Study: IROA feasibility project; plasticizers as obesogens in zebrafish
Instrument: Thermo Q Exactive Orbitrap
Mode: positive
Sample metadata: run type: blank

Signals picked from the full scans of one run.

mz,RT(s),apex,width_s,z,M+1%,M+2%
163.075,858,8.9e4,3,1,11,-
88.076,858,1.2e5,6,-,-,-
218.153,858,7.2e4,3,-,-,-
90.507,858,3.4e4,3,-,-,-
233.190,858,8.3e4,3,1,18,-
251.200,858,4.3e4,3,1,19,-
281.247,858,3.9e4,3,-,-,-
321.239,858,3.9e4,3,-,-,-
265.179,858,1.8e4,3,-,-,-
107.070,859,2.8e4,3,-,-,-
225.184,859,2.7e4,46,-,-,-
278.269,859,1.1e5,3,1,17,-
502.371,859,5.9e4,4,1,31,-
295.227,859,3.8e4,3,-,-,-
253.142,859,2.2e4,3,-,-,-
271.227,859,2.9e4,3,-,-,-
253.215,860,3.2e4,4,-,-,-
81.521,860,1.3e5,3,-,-,-
88.076,860,1.1e5,2,-,-,-
85.076,861,5.0e4,1,-,-,-
90.507,861,3.4e4,2,-,-,-
291.229,861,1.3e5,3,1,16,-
286.272,861,5.0e4,3,1,22,-
283.262,862,7.2e4,3,1,23,-
251.164,862,3.0e4,3,-,-,-
195.174,862,5.1e4,4,1,16,-
177.164,862,3.7e4,3,-,-,-
458.346,863,9.3e4,4,1,31,-
325.235,863,3.4e4,3,-,-,-
350.303,863,3.2e4,3,1,26,-
463.302,863,2.8e4,5,1,34,-
702.534,863,1.7e4,5,-,-,-
81.521,863,1.4e5,10,-,-,-
84.058,863,4.2e4,9,-,-,-
90.507,863,3.0e4,4,-,-,-
328.320,863,2.2e4,3,-,-,-
88.076,864,1.2e5,13,1,8,-
269.211,864,3.3e4,3,-,-,-
91.027,864,2.5e4,3,-,-,-
291.194,864,2.5e4,3,-,-,-
434.468,864,2.0e4,4,-,-,-
203.143,864,1.8e4,3,-,-,-
286.237,864,3.2e4,2,-,-,-
85.076,865,5.7e4,1,-,-,-
79.018,865,3.9e4,16,-,-,-
434.459,865,1.7e4,6,-,-,-
85.076,866,7.0e4,1,-,-,-
658.508,866,3.7e4,4,1,34,-
224.183,866,2.5e4,3,-,-,-
91.027,866,2.5e4,1,-,-,-
281.247,866,2.4e4,4,-,-,-
556.440,866,2.2e4,3,1,34,-
321.239,867,2.0e4,3,-,-,-
414.322,867,1.2e5,4,1,33,-
419.278,867,5.7e4,4,1,25,-
397.295,867,3.3e4,4,1,31,-
241.215,867,3.9e4,32,1,17,-
299.200,867,3.6e4,3,1,24,-
300.289,868,6.6e4,4,1,21,-
90.507,868,2.8e4,2,-,-,-
272.257,868,2.0e4,5,-,-,-
350.303,868,9.0e4,3,1,22,-
310.309,868,8.0e4,3,1,26,-
227.200,868,5.8e4,6,-,-,-
265.252,868,5.1e4,3,1,25,-
328.319,868,5.8e4,3,1,27,-
365.153,868,1.7e4,13,-,-,-
316.321,868,5.2e4,4,1,24,-
90.507,869,3.6e4,3,-,-,-
91.027,869,3.2e4,2,-,-,-
221.153,869,6.1e4,3,1,16,-
119.086,870,3.1e4,3,-,-,-
614.483,870,6.3e4,6,1,31,-
84.058,870,4.5e4,7,-,-,-
91.027,870,2.4e4,7,-,-,-
415.208,870,3.1e4,6,1,28,-
376.253,870,1.7e4,4,-,-,-
370.295,871,1.3e5,4,1,23,-
227.128,871,4.2e4,4,-,-,-
375.250,871,8.4e4,4,-,-,-
512.413,871,3.9e4,3,-,-,-
253.215,872,3.1e4,5,-,-,-
271.227,872,2.8e4,3,-,-,-
83.039,872,2.7e4,11,-,-,-
161.096,872,6.0e4,3,-,-,-
318.205,872,2.6e4,2,-,-,-
380.335,872,2.1e4,7,-,-,-
273.184,873,6.6e4,3,1,21,-
325.236,873,1.9e4,3,-,-,-
251.200,873,1.7e4,5,-,-,-
83.056,873,2.4e4,3,-,-,-
307.189,873,1.7e4,17,-,-,-
336.309,873,2.6e4,7,-,-,-
319.283,874,3.9e4,3,1,23,-
433.992,874,2.0e4,19,-,-,-
570.456,874,1.1e5,5,1,33,8
272.294,874,2.1e4,4,-,-,-
177.127,874,2.0e4,3,-,-,-
350.303,874,6.9e4,3,1,25,11
85.076,874,5.5e4,1,-,-,-
328.319,874,4.8e4,3,-,-,-
341.265,874,3.2e4,3,-,-,-
351.215,874,2.0e4,3,-,-,-
310.309,874,7.4e4,3,1,22,-
373.198,874,2.7e4,3,-,-,-
233.190,874,2.3e4,3,-,-,-
121.065,874,1.8e4,10,-,-,-
285.242,875,2.0e4,3,-,-,-
221.153,875,1.0e5,3,1,15,-
84.058,875,4.3e4,2,-,-,-
207.174,875,3.3e4,3,-,-,-
468.388,876,6.2e4,3,1,29,-
265.252,876,4.5e4,3,-,-,-
83.041,876,3.0e4,31,-,-,-
183.174,876,2.5e4,14,-,-,-
788.610,876,1.8e4,26,-,-,-
85.076,876,7.6e4,1,-,-,-
326.267,876,3.3e4,3,-,-,-
105.033,876,3.2e4,7,-,-,-
374.195,876,3.0e4,5,-,-,-
279.231,876,2.2e4,4,-,-,-
286.309,876,2.1e4,5,-,-,-
71.085,876,1.8e4,2,-,-,-
331.223,877,5.1e4,4,1,21,-
84.058,877,4.1e4,2,-,-,-
297.241,877,9.3e4,3,1,19,-
388.212,877,2.9e4,7,-,-,-
183.101,877,2.8e4,4,-,-,-
319.223,877,2.0e4,3,-,-,-
81.521,878,8.8e4,3,-,-,-
531.385,878,2.7e4,3,1,32,-
90.507,878,3.3e4,5,-,-,-
85.076,878,5.4e4,1,-,-,-
125.096,878,2.3e4,8,-,-,-
272.257,878,2.0e4,3,-,-,-
443.238,878,9.0e4,7,1,31,-
403.247,879,1.2e5,7,1,27,-
509.404,879,2.4e4,5,-,-,-
760.573,879,2.0e4,44,-,-,-
273.206,879,9.5e4,2,1,20,-
295.188,879,5.0e4,3,1,20,-
290.232,879,2.1e4,2,-,-,-
84.058,880,4.6e4,4,-,-,-
424.364,880,1.1e5,3,1,26,-
429.318,880,3.3e4,3,1,31,-
387.213,880,2.4e4,3,-,-,-
407.336,881,2.4e4,3,-,-,-
299.257,881,8.2e4,8,1,25,-
223.096,881,3.1e4,5,-,-,-
321.239,881,1.8e4,7,-,-,-
97.076,882,6.9e4,319,-,-,-
433.992,882,2.3e4,4,-,-,-
663.452,882,2.1e4,52,-,-,-
85.076,882,1.4e5,1,-,-,-
91.054,882,5.6e4,1,-,-,-
212.053,882,3.8e4,3,-,-,-
81.521,883,8.5e4,4,-,-,-
487.357,883,6.0e4,5,1,27,-
465.378,883,4.1e4,6,1,33,-
84.057,883,4.1e4,1,-,-,-
434.466,883,2.5e4,18,-,-,-
85.076,883,9.0e4,1,-,-,-
358.201,883,3.2e4,3,-,-,-
344.184,883,2.3e4,3,-,-,-
167.034,883,1.7e4,3,-,-,-
91.054,884,9.0e4,2,-,-,-
324.217,884,6.6e4,3,1,20,-
190.050,884,7.7e4,3,1,10,-
310.200,884,3.9e4,3,1,22,-
121.028,884,2.7e4,3,-,-,-
351.099,884,2.1e4,3,-,-,-
71.085,884,1.7e4,5,-,-,-
297.239,884,1.3e5,3,1,22,-
283.262,884,4.5e4,4,1,19,-
317.115,884,3.4e4,3,-,-,-
292.283,884,2.5e4,3,-,-,-
289.236,884,2.2e4,3,-,-,-
83.080,884,3.2e4,61,-,-,-
135.102,884,2.7e4,3,-,-,-
117.091,884,1.7e4,3,-,-,-
145.101,885,1.7e4,3,-,-,-
363.308,886,6.8e4,3,1,26,-
88.076,886,1.2e5,12,-,-,-
385.290,886,6.7e4,3,1,24,-
90.507,886,3.1e4,3,-,-,-
228.269,886,9.1e4,5,1,18,-
71.086,887,1.9e4,1,-,-,-
405.262,887,1.8e4,3,-,-,-
421.353,888,7.2e4,6,1,32,-
213.185,888,4.8e4,3,-,-,-
187.169,888,3.1e4,8,-,-,-
454.277,888,1.6e4,2,-,-,-
85.076,889,7.8e4,1,-,-,-
271.226,889,2.8e4,3,-,-,-
129.091,889,1.7e4,7,-,-,-
303.252,890,6.6e4,3,1,21,-
494.174,890,6.5e4,2,-,-,-
224.062,890,5.9e4,3,-,-,-
501.087,890,3.7e4,2,1,40,21
225.059,890,3.5e4,3,-,-,-
281.049,890,3.1e4,2,-,-,-
285.242,890,2.6e4,3,-,-,-
495.170,890,2.2e4,3,-,-,-
449.115,890,2.2e4,3,-,-,-
150.044,890,2.0e4,3,-,-,-
429.088,890,1.9e4,2,-,-,-
169.052,890,1.8e4,3,-,-,-
484.152,890,1.6e4,2,-,-,-
508.188,890,3.8e4,3,1,53,41
71.085,890,2.3e4,3,-,-,-
168.054,890,2.2e4,2,-,-,-
191.070,890,2.1e4,3,-,-,-
855.206,890,1.9e4,22,-,-,-
90.507,890,3.4e4,2,-,-,-
192.067,890,1.9e4,2,-,-,-
341.265,890,1.2e5,3,1,18,-
84.058,890,4.9e4,7,-,-,-
209.190,890,2.2e4,19,-,-,-
119.086,890,1.8e4,3,-,-,-
80.948,891,6.5e4,114,-,-,-
83.056,891,1.9e4,4,-,-,-
71.085,892,2.9e4,5,-,-,-
85.076,892,6.2e4,1,-,-,-
850.252,892,5.4e4,26,-,-,-
85.101,892,3.8e4,5,-,-,-
852.252,892,3.4e4,27,-,-,-
794.605,892,2.4e4,17,-,-,-
210.221,892,5.3e4,2,1,12,-
90.507,892,2.8e4,4,-,-,-
169.195,892,2.6e4,3,-,-,-
83.080,892,3.1e4,13,-,-,-
853.244,892,2.2e4,26,-,-,-
88.076,893,1.2e5,5,-,-,-
195.122,893,2.1e4,29,-,-,-
452.355,893,2.1e4,5,1,39,-
856.206,893,2.0e4,18,-,-,-
344.226,894,1.8e4,3,-,-,-
111.080,894,1.8e4,5,-,-,-
238.198,894,8.5e4,5,-,-,-
239.201,894,3.1e4,6,-,-,-
88.076,894,1.2e5,3,-,-,-
329.210,894,3.4e4,3,-,-,-
405.262,894,2.5e4,3,-,-,-
445.253,894,1.9e4,3,-,-,-
344.314,895,1.9e4,3,-,-,-
90.507,895,3.0e4,1,-,-,-
84.058,895,4.3e4,2,-,-,-
851.252,896,4.2e4,27,-,-,-
83.041,896,3.4e4,24,-,-,-
81.520,896,6.6e4,3,-,-,-
292.283,897,1.2e5,3,1,18,-
84.057,897,4.0e4,2,-,-,-
352.332,897,1.7e4,5,-,-,-
785.584,897,7.7e4,141,-,-,-
239.236,897,2.4e4,10,-,-,-
71.085,898,2.0e4,2,-,-,-
141.091,898,3.4e4,4,-,-,-
90.507,898,3.1e4,3,-,-,-
299.257,898,1.2e5,3,1,21,-
88.076,898,1.1e5,5,-,-,-
151.096,898,5.4e4,11,-,-,-
454.278,898,1.9e4,2,-,-,-
321.239,898,2.4e4,3,-,-,-
339.289,898,2.2e4,5,-,-,-
83.080,899,3.4e4,13,-,-,-
81.521,899,5.6e4,5,-,-,-
367.188,899,2.1e4,3,-,-,-
84.058,900,4.4e4,4,-,-,-
261.184,900,7.5e4,2,1,18,-
760.575,900,2.2e4,42,-,-,-
433.991,901,3.2e4,13,-,-,-
242.248,902,2.4e4,9,-,-,-
102.055,902,3.0e4,170,-,-,-
85.076,903,8.5e4,1,-,-,-
287.221,903,2.6e4,3,-,-,-
218.072,903,2.1e4,3,-,-,-
238.179,903,1.6e4,4,-,-,-
304.248,903,4.0e4,3,1,28,-
309.203,903,3.7e4,3,-,-,-
403.231,903,1.1e5,3,1,23,-
425.216,903,4.8e4,2,-,-,-
102.535,903,3.5e4,5,-,-,-
407.181,904,1.6e4,12,-,-,-
289.273,904,1.1e5,9,-,-,-
90.507,904,3.0e4,4,-,-,-
253.252,904,1.9e4,29,-,-,-
311.255,905,1.2e5,7,1,19,-
306.299,905,9.4e4,7,1,21,-
759.568,905,7.1e4,142,-,-,-
301.215,905,6.2e4,3,1,21,-
84.058,905,4.7e4,6,-,-,-
321.239,905,2.4e4,3,-,-,-
89.060,905,1.7e4,32,-,-,-
107.070,905,4.1e4,7,-,-,-
290.276,905,2.0e4,8,-,-,-
299.256,906,9.7e4,3,1,24,-
81.521,906,5.0e4,4,-,-,-
255.231,906,4.7e4,17,1,21,-
526.429,906,2.2e4,3,-,-,-
88.076,906,1.2e5,6,-,-,-
269.190,906,2.8e4,3,-,-,-
268.081,906,2.2e4,3,-,-,-
365.152,907,2.1e4,8,-,-,-
71.085,908,3.9e4,7,-,-,-
219.065,908,3.6e4,3,-,-,-
380.244,908,2.0e4,3,-,-,-
394.257,908,1.8e4,3,-,-,-
366.226,908,1.1e5,2,1,17,-
113.132,908,2.3e4,3,-,-,-
253.215,908,3.4e4,5,-,-,-
786.588,908,2.3e4,93,-,-,-
85.076,908,9.5e4,1,-,-,-
394.204,908,1.7e4,10,-,-,-
271.226,909,2.9e4,3,-,-,-
85.101,909,2.8e4,28,-,-,-
84.057,909,4.0e4,2,-,-,-
102.535,909,3.1e4,13,-,-,-
90.507,909,2.8e4,4,-,-,-
285.279,910,3.3e4,5,-,-,-
84.058,910,4.3e4,5,-,-,-
90.507,910,3.0e4,5,-,-,-
88.076,911,1.3e5,3,1,5,-
434.467,911,3.7e4,8,1,31,-
482.405,911,2.7e4,5,1,30,-
253.288,911,5.4e4,13,-,-,-
322.271,911,2.0e4,3,-,-,-
628.194,912,1.9e4,7,-,-,-
782.564,912,1.7e4,66,-,-,-
280.161,912,2.4e4,6,-,-,-
443.238,912,1.4e5,3,1,26,3
143.106,912,6.3e4,3,-,-,-
403.247,912,5.5e4,3,1,25,-
167.034,912,3.0e4,6,-,-,-
684.198,912,2.4e4,3,-,-,-
438.283,913,9.5e4,3,1,28,-
312.325,913,4.0e4,13,-,-,-
183.210,914,1.8e4,21,-,-,-
85.076,914,9.1e4,4,-,-,-
280.263,914,4.9e4,3,-,-,-
81.520,914,4.4e4,7,-,-,-
221.153,914,1.3e5,3,1,13,-
252.159,914,1.8e4,3,-,-,-
384.324,914,1.8e4,5,2,38,-
297.277,915,1.7e4,3,-,-,-
424.306,916,4.9e4,2,1,26,-
438.379,916,4.3e4,4,-,-,-
71.085,916,3.1e4,6,-,-,-
90.507,916,2.9e4,2,-,-,-
452.337,916,2.4e4,2,-,-,-
83.041,916,3.4e4,21,-,-,-
129.127,916,2.7e4,3,-,-,-
438.320,916,2.1e4,2,-,-,-
465.331,916,1.9e4,2,-,-,-
90.526,916,1.1e5,4,-,-,-
120.025,917,1.7e4,11,-,-,-
85.076,917,7.1e4,1,-,-,-
84.058,918,4.3e4,4,-,-,-
83.040,918,3.0e4,10,-,-,-
81.520,919,4.3e4,9,-,-,-
283.262,919,4.2e4,4,1,26,-
327.325,919,3.6e4,54,1,28,-
100.076,920,2.5e4,126,-,-,-
90.507,920,3.2e4,2,-,-,-
85.076,921,9.6e4,1,-,-,-
399.307,921,2.4e4,4,1,30,-
377.324,921,2.1e4,5,-,-,-
777.233,921,1.6e4,10,-,-,-
338.342,921,6.0e4,4,1,24,-
356.353,921,4.5e4,3,-,-,-
378.333,921,3.6e4,3,1,31,-
394.353,922,5.4e4,5,1,36,-
90.507,922,2.9e4,4,-,-,-
776.227,922,2.0e4,15,-,-,-
88.076,922,1.2e5,11,-,-,-
84.058,922,4.4e4,7,-,-,-
433.994,922,3.9e4,6,-,-,-
102.535,922,2.8e4,5,-,-,-
780.553,922,2.2e4,38,-,-,-
323.258,922,2.0e4,3,-,-,-
137.107,922,1.7e4,27,-,-,-
197.190,923,2.8e4,48,-,-,-
85.076,923,1.1e5,1,-,-,-
227.200,923,3.9e4,3,-,-,-
88.076,924,1.2e5,1,-,-,-
90.526,924,1.1e5,5,-,-,-
83.056,924,2.4e4,4,-,-,-
81.521,924,4.1e4,10,-,-,-
794.605,924,3.0e4,32,-,-,-
299.257,925,2.6e4,4,-,-,-
144.085,925,2.2e4,37,-,-,-
317.268,925,2.2e4,3,-,-,-
378.334,926,3.4e4,3,1,30,-
356.353,926,3.9e4,3,-,-,-
686.197,926,2.1e4,20,-,-,-
274.159,926,1.7e4,2,-,-,-
88.076,926,1.2e5,2,-,-,-
90.507,926,2.7e4,2,-,-,-
90.526,927,9.8e4,3,-,-,-
217.159,927,4.6e4,3,1,15,-
102.535,927,2.7e4,5,-,-,-
